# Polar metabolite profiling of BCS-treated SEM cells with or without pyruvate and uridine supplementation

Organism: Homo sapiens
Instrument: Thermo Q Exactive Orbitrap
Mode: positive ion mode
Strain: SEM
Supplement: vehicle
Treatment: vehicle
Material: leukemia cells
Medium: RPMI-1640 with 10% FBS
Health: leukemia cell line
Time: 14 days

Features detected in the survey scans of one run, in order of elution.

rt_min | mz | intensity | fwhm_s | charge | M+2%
8.15 | 151.029 | 2.4e5 | 32 | - | -
8.15 | 154.043 | 2.4e5 | 16 | - | -
8.15 | 167.045 | 1.4e5 | 11 | - | -
8.15 | 171.063 | 1.1e5 | 9 | - | -
8.15 | 137.034 | 9.7e4 | 8 | - | -
8.15 | 74.023 | 9.6e4 | 11 | - | -
8.15 | 147.022 | 9.4e4 | 14 | - | -
8.15 | 167.052 | 5.5e4 | 6 | - | -
8.15 | 188.035 | 4.7e4 | 6 | - | -
8.18 | 359.037 | 1.1e5 | 13 | - | -
8.18 | 329.117 | 7.0e4 | 15 | - | -
8.18 | 258.108 | 6.2e4 | 11 | - | -
8.20 | 161.164 | 1.7e5 | 71 | - | -
8.20 | 331.042 | 1.3e5 | 7 | - | -
8.20 | 213.015 | 9.9e4 | 7 | - | -
8.23 | 247.128 | 5.9e5 | 10 | - | -
8.23 | 106.086 | 3.9e5 | 21 | - | -
8.23 | 203.102 | 2.6e5 | 15 | - | -
8.23 | 105.074 | 5.5e4 | 70 | - | -
8.25 | 270.147 | 2.5e5 | 22 | - | -
8.25 | 159.185 | 2.1e5 | 142 | - | -
8.25 | 366.113 | 2.0e5 | 9 | - | -
8.25 | 303.048 | 1.6e5 | 7 | - | -
8.25 | 214.071 | 1.4e5 | 21 | - | -
8.25 | 326.087 | 1.1e5 | 9 | - | -
8.25 | 79.228 | 9.7e4 | 13 | - | -
8.25 | 358.053 | 6.8e4 | 10 | - | -
8.25 | 256.092 | 6.0e4 | 9 | - | -
8.28 | 285.012 | 4.9e5 | 10 | - | -
8.28 | 186.076 | 2.1e5 | 9 | - | -
8.28 | 569.059 | 2.1e5 | 7 | - | -
8.28 | 413.060 | 1.9e5 | 7 | - | -
8.28 | 298.092 | 1.7e5 | 7 | - | -
8.28 | 180.086 | 1.7e5 | 15 | - | -
8.28 | 178.071 | 1.4e5 | 15 | - | -
8.28 | 262.999 | 1.2e5 | 9 | - | -
8.28 | 79.006 | 1.0e5 | 9 | - | -
8.28 | 383.091 | 9.1e4 | 16 | - | -
8.28 | 354.082 | 9.0e4 | 12 | - | -
8.28 | 532.065 | 8.9e4 | 7 | - | -
8.28 | 150.076 | 8.8e4 | 12 | - | -
8.28 | 260.075 | 7.7e4 | 25 | - | -
8.28 | 376.063 | 5.7e4 | 7 | - | -
8.30 | 237.107 | 5.0e5 | 18 | - | -
8.30 | 810.126 | 3.6e5 | 10 | 1 | -
8.30 | 253.103 | 3.0e5 | 69 | - | -
8.30 | 292.114 | 3.0e5 | 9 | - | -
8.30 | 227.102 | 2.7e5 | 13 | - | -
8.30 | 291.020 | 2.6e5 | 9 | - | -
8.30 | 344.089 | 2.0e5 | 9 | - | -
8.30 | 300.993 | 1.9e5 | 10 | - | -
8.30 | 662.055 | 1.6e5 | 12 | - | -
8.30 | 322.007 | 1.5e5 | 12 | - | -
8.30 | 641.004 | 1.2e5 | 7 | - | -
8.30 | 270.117 | 1.0e5 | 21 | - | -
8.30 | 680.471 | 1.0e5 | 25 | - | -
8.30 | 607.056 | 9.5e4 | 13 | - | -
8.30 | 140.070 | 9.0e4 | 10 | - | -
8.30 | 306.995 | 8.5e4 | 6 | - | -
8.30 | 832.108 | 7.3e4 | 9 | - | -
8.33 | 132.065 | 5.3e5 | 16 | - | -
8.33 | 340.985 | 4.8e5 | 9 | - | -
8.33 | 305.000 | 4.7e5 | 10 | - | -
8.33 | 442.057 | 4.7e5 | 12 | - | -
8.33 | 258.044 | 4.7e5 | 7 | - | -
8.33 | 360.966 | 4.2e5 | 9 | - | -
8.33 | 98.984 | 3.9e5 | 10 | - | -
8.33 | 215.055 | 3.3e5 | 19 | - | -
8.33 | 90.055 | 3.1e5 | 12 | - | -
8.33 | 195.061 | 2.4e5 | 21 | - | -
8.33 | 160.024 | 2.4e5 | 13 | - | -
8.33 | 194.084 | 2.2e5 | 21 | - | -
8.33 | 514.053 | 1.9e5 | 10 | - | -
8.33 | 645.013 | 1.8e5 | 9 | - | -
8.33 | 332.059 | 1.7e5 | 12 | - | -
8.33 | 245.112 | 1.7e5 | 15 | - | -
8.33 | 178.034 | 1.7e5 | 21 | - | -
8.33 | 194.102 | 1.6e5 | 38 | - | -
8.33 | 346.988 | 1.5e5 | 7 | - | -
8.33 | 206.066 | 1.4e5 | 19 | - | -
8.33 | 366.973 | 1.4e5 | 12 | - | -
8.33 | 349.086 | 1.4e5 | 12 | - | -
8.33 | 289.030 | 1.3e5 | 12 | - | -
8.33 | 274.066 | 1.3e5 | 19 | - | -
8.33 | 406.129 | 1.3e5 | 15 | - | -
8.33 | 356.959 | 1.2e5 | 7 | - | -
8.33 | 168.069 | 1.2e5 | 21 | - | -
8.33 | 167.033 | 1.1e5 | 22 | - | -
8.33 | 139.075 | 1.1e5 | 16 | - | -
8.33 | 229.956 | 1.1e5 | 9 | - | -
8.33 | 160.060 | 1.1e5 | 16 | - | -
8.33 | 296.096 | 1.1e5 | 21 | - | -
8.33 | 329.046 | 1.1e5 | 15 | - | -
8.33 | 505.046 | 1.0e5 | 12 | - | -
8.33 | 113.023 | 9.8e4 | 10 | - | -
8.33 | 283.077 | 9.5e4 | 13 | - | -
8.33 | 327.077 | 8.7e4 | 18 | - | -
8.33 | 269.210 | 8.3e4 | 27 | - | -
8.33 | 129.065 | 8.0e4 | 19 | - | -
8.33 | 207.049 | 7.7e4 | 12 | - | -
8.33 | 452.042 | 7.3e4 | 12 | - | -
8.33 | 609.055 | 6.7e4 | 6 | - | -
8.33 | 664.054 | 6.6e4 | 9 | - | -
8.33 | 211.096 | 6.6e4 | 22 | - | -
8.33 | 219.056 | 5.1e4 | 32 | - | -
8.35 | 128.034 | 6.0e5 | 10 | - | -
8.35 | 497.058 | 5.8e5 | 12 | - | -
8.35 | 501.052 | 5.7e5 | 10 | - | -
8.35 | 129.018 | 5.6e5 | 7 | - | -
8.35 | 242.086 | 5.6e5 | 10 | - | -
8.35 | 283.048 | 4.8e5 | 13 | - | -
8.35 | 287.042 | 4.7e5 | 13 | - | -
8.35 | 157.013 | 4.7e5 | 9 | - | -
8.35 | 307.064 | 3.9e5 | 12 | 1 | -
8.35 | 215.066 | 3.9e5 | 10 | - | -
8.35 | 224.076 | 3.8e5 | 12 | - | -
8.35 | 162.039 | 3.7e5 | 10 | - | -
8.35 | 293.037 | 3.7e5 | 12 | - | -
8.35 | 168.011 | 3.6e5 | 13 | - | -
8.35 | 189.039 | 3.4e5 | 10 | - | -
8.35 | 181.037 | 3.3e5 | 13 | - | -
8.35 | 250.091 | 3.3e5 | 27 | - | -
8.35 | 168.076 | 3.1e5 | 10 | - | -
8.35 | 84.044 | 3.0e5 | 18 | - | -
8.35 | 503.049 | 2.9e5 | 10 | - | -
8.35 | 395.044 | 2.8e5 | 15 | - | -
8.35 | 250.987 | 2.7e5 | 41 | - | -
8.35 | 240.071 | 2.7e5 | 9 | - | -
8.35 | 721.048 | 2.6e5 | 13 | - | -
8.35 | 146.165 | 2.5e5 | 45 | - | -
8.35 | 344.039 | 2.3e5 | 13 | - | -
8.35 | 128.045 | 2.2e5 | 13 | - | -
8.35 | 155.045 | 2.2e5 | 15 | - | -
8.35 | 207.061 | 2.1e5 | 10 | - | -
8.35 | 255.118 | 2.1e5 | 12 | - | -
8.35 | 182.027 | 2.0e5 | 56 | - | -
8.35 | 158.044 | 2.0e5 | 7 | - | -
8.35 | 294.081 | 2.0e5 | 15 | - | -
8.35 | 552.058 | 2.0e5 | 10 | - | -
8.35 | 289.040 | 1.9e5 | 13 | - | -
8.35 | 244.081 | 1.9e5 | 9 | - | -
8.35 | 660.059 | 1.8e5 | 12 | - | -
8.35 | 79.228 | 1.7e5 | 7 | - | -
8.35 | 228.071 | 1.6e5 | 6 | - | -
8.35 | 276.070 | 1.6e5 | 15 | - | -
8.35 | 118.013 | 1.5e5 | 9 | - | -
8.35 | 132.029 | 1.4e5 | 9 | - | -
8.35 | 261.060 | 1.4e5 | 9 | - | -
8.35 | 189.050 | 1.4e5 | 13 | - | -
8.35 | 295.189 | 1.4e5 | 9 | - | -
8.35 | 605.059 | 1.4e5 | 9 | - | -
8.35 | 289.054 | 1.4e5 | 10 | - | -
8.35 | 162.076 | 1.3e5 | 29 | - | -
8.35 | 138.055 | 1.3e5 | 18 | - | -
8.35 | 79.450 | 1.3e5 | 12 | - | -
8.35 | 259.091 | 1.2e5 | 9 | - | -
8.35 | 172.024 | 1.2e5 | 10 | - | -
8.35 | 165.075 | 1.1e5 | 6 | - | -
8.35 | 305.057 | 1.1e5 | 13 | - | -
8.35 | 115.039 | 1.1e5 | 9 | - | -
8.35 | 401.100 | 1.1e5 | 9 | - | -
8.35 | 314.033 | 1.1e5 | 9 | - | -
8.35 | 230.045 | 1.1e5 | 13 | - | -
8.35 | 144.065 | 1.0e5 | 15 | - | -
8.35 | 271.042 | 1.0e5 | 10 | - | -
8.35 | 119.034 | 1.0e5 | 6 | - | -
8.35 | 384.148 | 9.9e4 | 12 | - | -
8.35 | 197.044 | 9.9e4 | 16 | - | -
8.35 | 158.081 | 9.6e4 | 15 | - | -
8.35 | 656.064 | 9.3e4 | 10 | - | -
8.35 | 273.069 | 9.3e4 | 9 | - | -
8.35 | 131.034 | 8.8e4 | 7 | - | -
8.35 | 244.117 | 8.5e4 | 10 | - | -
8.35 | 200.037 | 8.3e4 | 18 | - | -
8.35 | 550.062 | 8.3e4 | 10 | - | -
8.35 | 339.045 | 7.9e4 | 9 | - | -
8.35 | 129.138 | 7.8e4 | 35 | - | -
8.35 | 185.044 | 7.8e4 | 16 | - | -
8.35 | 79.672 | 7.8e4 | 10 | - | -
8.35 | 143.045 | 7.5e4 | 19 | - | -
8.35 | 664.453 | 7.5e4 | 10 | - | -
8.35 | 551.060 | 7.4e4 | 12 | - | -
8.35 | 276.194 | 7.2e4 | 24 | - | -
8.35 | 341.042 | 6.9e4 | 10 | - | -
8.35 | 78.785 | 6.9e4 | 10 | - | -
8.35 | 284.196 | 6.6e4 | 56 | - | -
8.35 | 258.060 | 6.2e4 | 18 | - | -
8.35 | 226.107 | 6.1e4 | 22 | - | -
8.38 | 391.051 | 5.9e5 | 12 | - | -
8.38 | 393.048 | 4.9e5 | 15 | - | -
8.38 | 707.068 | 4.0e5 | 12 | - | -
8.38 | 176.055 | 3.5e5 | 9 | - | -
8.38 | 450.045 | 3.3e5 | 10 | - | -
8.38 | 236.013 | 3.3e5 | 15 | - | -
8.38 | 230.005 | 2.6e5 | 27 | - | -
8.38 | 389.054 | 2.4e5 | 13 | - | -
8.38 | 245.065 | 2.2e5 | 15 | - | -
8.38 | 140.034 | 2.0e5 | 9 | - | -
8.38 | 495.061 | 1.8e5 | 13 | - | -
8.38 | 118.050 | 1.6e5 | 13 | - | -
8.38 | 180.050 | 1.6e5 | 6 | - | -
8.38 | 193.047 | 1.5e5 | 12 | - | -
8.38 | 85.028 | 1.5e5 | 7 | - | -
8.38 | 278.086 | 1.5e5 | 19 | - | -
8.38 | 101.023 | 1.4e5 | 9 | - | -
8.38 | 219.061 | 1.4e5 | 7 | - | -
8.38 | 554.052 | 1.4e5 | 10 | - | -
8.38 | 215.016 | 1.3e5 | 7 | - | -
8.38 | 100.039 | 1.3e5 | 10 | - | -
8.38 | 79.007 | 1.3e5 | 6 | - | -
8.38 | 112.039 | 1.2e5 | 16 | - | -
8.38 | 202.071 | 1.1e5 | 12 | - | -
8.38 | 201.050 | 1.0e5 | 10 | - | -
8.38 | 241.059 | 1.0e5 | 18 | - | -
8.38 | 322.075 | 1.0e5 | 16 | - | -
8.38 | 397.041 | 9.3e4 | 12 | - | -
8.38 | 134.018 | 9.2e4 | 13 | - | -
8.38 | 213.094 | 8.7e4 | 12 | - | -
8.38 | 301.052 | 8.7e4 | 12 | - | -
8.38 | 153.090 | 8.4e4 | 60 | - | -
8.38 | 230.989 | 8.1e4 | 6 | - | -
8.38 | 216.086 | 7.0e4 | 24 | - | -
8.38 | 89.107 | 6.9e4 | 19 | - | -
8.38 | 142.049 | 6.8e4 | 9 | - | -
8.38 | 154.086 | 6.6e4 | 35 | - | -
8.38 | 183.101 | 6.2e4 | 83 | - | -
8.38 | 316.062 | 6.2e4 | 24 | - | -
8.38 | 313.174 | 6.0e4 | 12 | - | -
8.38 | 193.133 | 5.5e4 | 30 | - | -
8.40 | 257.076 | 5.8e5 | 13 | 1 | -
8.40 | 166.071 | 4.9e5 | 12 | - | -
8.40 | 247.042 | 3.7e5 | 16 | - | -
8.40 | 164.055 | 3.2e5 | 18 | - | -
8.40 | 359.011 | 1.7e5 | 9 | - | -
8.40 | 235.092 | 1.6e5 | 12 | - | -
8.40 | 203.052 | 1.1e5 | 9 | - | -
8.40 | 130.061 | 1.1e5 | 19 | - | -
8.40 | 364.066 | 1.1e5 | 7 | - | -
8.40 | 268.102 | 1.0e5 | 16 | - | -
8.40 | 192.122 | 9.2e4 | 13 | - | -
8.40 | 175.071 | 8.5e4 | 11 | - | -
8.40 | 190.071 | 8.4e4 | 18 | - | -
8.40 | 174.076 | 8.1e4 | 19 | - | -
8.40 | 220.081 | 7.9e4 | 21 | - | -
8.40 | 584.086 | 7.9e4 | 6 | - | -
8.40 | 169.085 | 7.9e4 | 19 | - | -
8.40 | 273.057 | 7.1e4 | 6 | - | -
8.40 | 163.071 | 6.8e4 | 32 | - | -
8.40 | 303.067 | 6.8e4 | 9 | - | -
8.40 | 760.574 | 5.9e4 | 8 | - | -
8.43 | 247.092 | 4.3e5 | 6 | - | -
8.43 | 409.075 | 3.4e5 | 11 | - | -
8.43 | 319.075 | 3.1e5 | 8 | - | -
8.43 | 246.000 | 3.1e5 | 61 | - | -
8.43 | 415.026 | 2.7e5 | 9 | - | -
8.43 | 293.097 | 2.7e5 | 12 | - | -
8.43 | 134.081 | 2.3e5 | 12 | - | -
8.43 | 274.103 | 2.0e5 | 12 | - | -
8.43 | 301.076 | 1.7e5 | 13 | - | -
8.43 | 146.081 | 1.6e5 | 21 | - | -
8.43 | 437.008 | 1.3e5 | 9 | - | -
8.43 | 432.053 | 1.3e5 | 38 | - | -
8.43 | 399.086 | 1.2e5 | 21 | - | -
8.43 | 414.043 | 1.2e5 | 8 | - | -
8.43 | 263.086 | 1.2e5 | 6 | - | -
8.43 | 277.102 | 1.1e5 | 17 | - | -
8.43 | 236.149 | 1.1e5 | 14 | - | -
8.43 | 136.075 | 1.1e5 | 11 | - | -
8.43 | 291.068 | 1.0e5 | 14 | - | -
8.43 | 362.064 | 9.5e4 | 8 | - | -
8.43 | 472.237 | 7.0e4 | 20 | - | -
8.43 | 235.080 | 6.4e4 | 5 | - | -
8.43 | 302.097 | 5.8e4 | 11 | - | -
8.43 | 347.056 | 5.5e4 | 18 | - | -
8.45 | 258.109 | 4.2e5 | 12 | - | -
8.45 | 229.042 | 4.2e4 | 14 | - | -
8.48 | 192.086 | 2.3e5 | 11 | - | -
8.53 | 666.128 | 2.6e5 | 11 | 1 | -
8.53 | 314.083 | 2.6e5 | 9 | - | -
8.53 | 322.105 | 1.4e5 | 12 | - | -
8.53 | 261.120 | 4.8e4 | 11 | - | -
8.53 | 206.102 | 3.7e4 | 12 | - | -
8.55 | 141.999 | 5.7e5 | 14 | - | -
8.55 | 247.139 | 2.5e5 | 14 | - | -
8.55 | 123.988 | 1.5e5 | 15 | - | -
8.55 | 185.963 | 1.2e5 | 12 | - | -
8.55 | 581.990 | 5.7e4 | 14 | - | -
8.55 | 143.995 | 4.7e4 | 11 | - | -
8.55 | 688.106 | 4.1e4 | 9 | - | -
8.58 | 307.025 | 6.0e4 | 9 | - | -
8.58 | 230.113 | 5.0e4 | 14 | - | -
8.58 | 346.122 | 5.0e4 | 8 | - | -
8.58 | 565.996 | 4.6e4 | 12 | - | -
8.58 | 330.057 | 4.2e4 | 6 | - | -
8.61 | 219.097 | 2.4e5 | 14 | - | -
8.61 | 176.139 | 5.6e4 | 27 | - | -
8.61 | 563.107 | 5.5e4 | 9 | - | -
8.63 | 311.107 | 2.0e5 | 11 | - | -
8.63 | 191.102 | 1.5e5 | 9 | - | -
8.63 | 205.118 | 1.5e5 | 11 | - | -
8.63 | 187.107 | 1.0e5 | 11 | - | -
8.63 | 225.048 | 9.9e4 | 11 | - | -
8.63 | 120.060 | 6.3e4 | 8 | - | -
8.63 | 358.195 | 5.3e4 | 9 | - | -
8.63 | 454.035 | 4.6e4 | 27 | - | -
8.63 | 329.117 | 4.6e4 | 6 | - | -
8.66 | 274.091 | 2.0e5 | 18 | - | -
8.66 | 124.072 | 1.9e5 | 11 | - | -
8.66 | 88.112 | 1.9e5 | 15 | - | -
8.66 | 327.101 | 1.2e5 | 9 | - | -
8.66 | 164.066 | 1.1e5 | 30 | - | -
8.66 | 255.008 | 9.7e4 | 24 | - | -
8.66 | 164.143 | 4.6e4 | 29 | - | -
8.66 | 167.045 | 4.2e4 | 6 | - | -
8.66 | 121.062 | 4.2e4 | 6 | - | -
8.68 | 332.093 | 2.5e5 | 12 | - | -
8.68 | 292.101 | 1.7e5 | 14 | - | -
8.68 | 174.997 | 6.7e4 | 30 | - | -
8.68 | 316.117 | 6.6e4 | 8 | - | -
8.68 | 175.089 | 5.5e4 | 27 | - | -
8.68 | 581.006 | 5.1e4 | 11 | - | -
8.68 | 348.067 | 4.6e4 | 11 | - | -
8.68 | 97.991 | 4.4e4 | 24 | - | -
8.68 | 332.112 | 4.1e4 | 9 | - | -
8.68 | 295.056 | 3.7e4 | 18 | - | -
8.71 | 310.112 | 3.8e5 | 12 | 1 | 12
8.71 | 196.073 | 1.8e5 | 24 | - | -
8.71 | 196.063 | 1.7e5 | 11 | - | -
8.71 | 132.104 | 9.8e4 | 15 | - | -
8.71 | 165.079 | 7.3e4 | 12 | - | -
8.71 | 162.997 | 6.1e4 | 18 | - | -
8.71 | 228.231 | 5.7e4 | 26 | - | -
8.71 | 156.987 | 3.9e4 | 12 | - | -
8.71 | 193.154 | 3.9e4 | 18 | - | -
8.71 | 234.982 | 3.8e4 | 18 | - | -
8.73 | 132.024 | 1.5e5 | 16 | - | -
8.73 | 125.071 | 1.3e5 | 201 | - | -
8.73 | 211.018 | 7.9e4 | 10 | - | -
8.73 | 317.180 | 6.9e4 | 10 | - | -
8.73 | 193.158 | 6.0e4 | 20 | - | -
8.73 | 328.112 | 5.1e4 | 9 | - | -
8.73 | 237.195 | 4.6e4 | 27 | - | -
8.73 | 125.107 | 3.8e4 | 15 | - | -
8.76 | 132.060 | 5.9e5 | 6 | - | -
8.76 | 132.058 | 1.8e5 | 14 | - | -
8.76 | 117.075 | 1.1e5 | 6 | - | -
8.76 | 582.986 | 1.0e5 | 12 | - | -
8.76 | 256.092 | 8.8e4 | 22 | - | -
8.76 | 143.154 | 7.6e4 | 32 | - | -
8.76 | 152.128 | 7.5e4 | 18 | - | -
8.76 | 100.075 | 6.9e4 | 48 | - | -
8.76 | 293.010 | 6.7e4 | 10 | - | -
8.76 | 138.066 | 6.4e4 | 12 | - | -
8.76 | 304.247 | 5.2e4 | 21 | - | -
8.76 | 137.096 | 4.5e4 | 18 | - | -
8.76 | 339.101 | 4.2e4 | 9 | - | -
8.76 | 538.162 | 4.0e4 | 21 | - | -
8.76 | 145.170 | 3.9e4 | 10 | - | -
8.78 | 164.090 | 5.6e5 | 19 | - | -
8.78 | 249.107 | 4.7e5 | 36 | - | -
8.78 | 123.040 | 1.9e5 | 27 | - | -
8.78 | 157.073 | 1.8e5 | 15 | - | -
8.78 | 343.151 | 1.6e5 | 12 | - | -
8.78 | 187.069 | 1.2e5 | 9 | - | -
8.78 | 167.092 | 1.2e5 | 12 | - | -
8.78 | 184.180 | 8.3e4 | 32 | - | -
8.78 | 158.165 | 7.7e4 | 16 | - | -
8.78 | 179.037 | 6.7e4 | 12 | - | -
8.78 | 380.165 | 6.5e4 | 30 | - | -
8.78 | 131.162 | 6.3e4 | 42 | - | -
8.78 | 240.107 | 5.8e4 | 22 | - | -
8.78 | 82.052 | 5.7e4 | 13 | - | -
8.78 | 322.122 | 5.4e4 | 7 | - | -
8.78 | 431.381 | 5.0e4 | 27 | - | -
8.78 | 196.126 | 4.6e4 | 29 | - | -
8.78 | 370.985 | 4.0e4 | 9 | - | -
8.78 | 185.164 | 4.0e4 | 11 | - | -
8.81 | 114.055 | 6.0e5 | 15 | - | -
8.81 | 94.062 | 5.4e5 | 4 | - | -
8.81 | 176.091 | 3.3e5 | 13 | - | -
8.81 | 133.062 | 2.9e5 | 10 | - | -
8.81 | 177.159 | 1.5e5 | 66 | - | -
8.81 | 114.066 | 9.7e4 | 13 | - | -
8.81 | 401.212 | 8.7e4 | 21 | - | -
8.81 | 366.130 | 8.3e4 | 13 | - | -
8.81 | 370.194 | 8.0e4 | 9 | - | -
8.81 | 222.112 | 7.7e4 | 101 | - | -
8.81 | 461.356 | 7.5e4 | 30 | - | -
8.81 | 190.049 | 7.0e4 | 27 | - | -
8.81 | 203.175 | 6.9e4 | 35 | - | -
8.81 | 300.200 | 6.5e4 | 24 | - | -
8.81 | 117.082 | 6.5e4 | 9 | - | -
8.81 | 323.107 | 6.4e4 | 10 | - | -
8.81 | 178.058 | 6.3e4 | 9 | - | -
8.81 | 758.210 | 6.0e4 | 15 | - | -
8.81 | 722.502 | 5.9e4 | 20 | - | -
8.81 | 537.165 | 5.2e4 | 26 | - | -
8.81 | 188.128 | 4.7e4 | 29 | - | -
8.81 | 421.320 | 4.4e4 | 17 | - | -
8.81 | 279.178 | 4.4e4 | 24 | - | -
